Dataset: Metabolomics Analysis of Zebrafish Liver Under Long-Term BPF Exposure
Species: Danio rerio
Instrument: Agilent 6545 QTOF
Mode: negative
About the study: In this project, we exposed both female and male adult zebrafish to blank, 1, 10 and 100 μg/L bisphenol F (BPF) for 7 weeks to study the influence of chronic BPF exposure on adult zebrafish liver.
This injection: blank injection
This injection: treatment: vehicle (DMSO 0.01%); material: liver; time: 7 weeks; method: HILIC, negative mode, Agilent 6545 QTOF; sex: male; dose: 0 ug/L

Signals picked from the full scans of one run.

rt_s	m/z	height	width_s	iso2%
476	169.0	7.3e3	8	-
479	362.1	1.8e3	8	-
479	185.0	1.4e3	7	-
480	83.0	5.1e2	34	-
481	506.0	2.5e3	16	-
484	97.0	1.1e3	5	-
487	259.0	2.6e3	8	-
488	173.0	1.7e3	24	-
488	173.0	5.0e2	8	-
490	89.0	4.4e2	29	-
492	119.0	1.5e3	20	-
492	371.5	7.7e2	9	-
493	97.0	3.0e3	14	-
493	744.1	6.0e2	7	-
494	116.9	5.6e2	36	-
499	101.0	3.9e3	14	-
499	91.0	1.5e3	43	-
500	145.0	6.9e2	18	-
505	119.0	1.5e3	17	-
506	73.0	8.5e3	10	-
506	154.9	1.9e3	8	-
507	117.0	2.6e4	10	-
507	161.0	8.3e3	10	-
507	198.9	2.9e3	8	-
507	236.9	1.1e3	7	-
507	75.0	6.2e2	8	-
507	162.9	5.6e2	9	-
507	200.9	4.4e2	6	-
508	220.9	7.2e2	11	-
511	182.9	1.5e3	14	-
513	138.9	1.6e3	14	-
514	204.9	7.9e2	8	-
515	145.0	2.2e3	12	-
516	101.0	1.3e4	11	-
516	123.0	2.5e3	9	-
516	167.0	1.5e3	9	-
516	188.9	6.2e2	9	-
519	611.1	5.3e2	6	-
533	579.0	9.7e2	9	-
533	194.9	7.1e2	63	-
534	145.1	1.2e3	9	-
536	133.0	5.9e2	75	-
536	97.0	4.7e2	16	-
540	173.1	8.4e2	9	-
547	97.0	4.9e2	8	-
555	320.1	1.2e3	7	-
566	97.0	4.8e2	31	-
567	104.0	2.5e3	194	-
585	97.0	5.3e2	13	-
607	97.0	5.8e2	70	-
616	174.0	7.3e2	241	-
632	154.9	1.1e3	238	-
634	95.0	1.3e4	447	-
645	173.0	6.0e3	267	-
657	232.9	1.1e3	220	-
662	97.0	5.7e2	13	-
697	97.0	5.2e2	48	-
723	77.0	8.1e2	288	-
753	97.0	4.6e2	48	-
839	97.0	8.9e2	59	-
841	175.0	3.1e3	156	-
841	191.0	9.1e2	67	-
853	156.9	5.6e2	94	-
879	91.0	7.7e2	168	-
958	293.2	5.1e2	17	-
961	173.0	5.6e3	10	-
961	91.0	2.2e3	450	-
961	232.9	9.2e2	11	-
962	249.0	5.5e4	5	-
962	337.9	2.8e3	6	-
965	119.0	4.2e4	14	-
965	966.0	6.6e3	11	-
984	119.0	1.8e4	27	-
1011	119.0	1.5e4	11	-
1023	119.0	1.4e4	7	-
1029	119.0	1.4e4	13	-
1043	119.0	1.4e4	18	-
1076	119.0	1.3e4	10	-
1082	119.0	1.3e4	5	-
1090	119.0	1.3e4	16	-
1111	119.0	1.3e4	12	-
1126	119.0	1.2e4	16	-
1150	119.0	1.3e4	16	-
1168	119.0	1.2e4	5	-
1176	119.0	1.2e4	11	-
1185	119.0	1.3e4	19	-
1217	119.0	1.3e4	7	-
1225	119.0	1.2e4	11	-
1234	119.0	1.2e4	11	-
1245	119.0	1.2e4	15	-
1277	119.0	1.2e4	20	-
1283	119.0	1.2e4	12	-
1303	119.0	1.2e4	23	-
1323	119.0	1.1e4	13	-
1365	119.0	1.2e4	16	-
1391	119.0	1.2e4	12	-
1399	119.0	1.2e4	6	-
1403	119.0	1.2e4	12	-
1417	119.0	1.2e4	5	-
1430	119.0	1.2e4	12	-
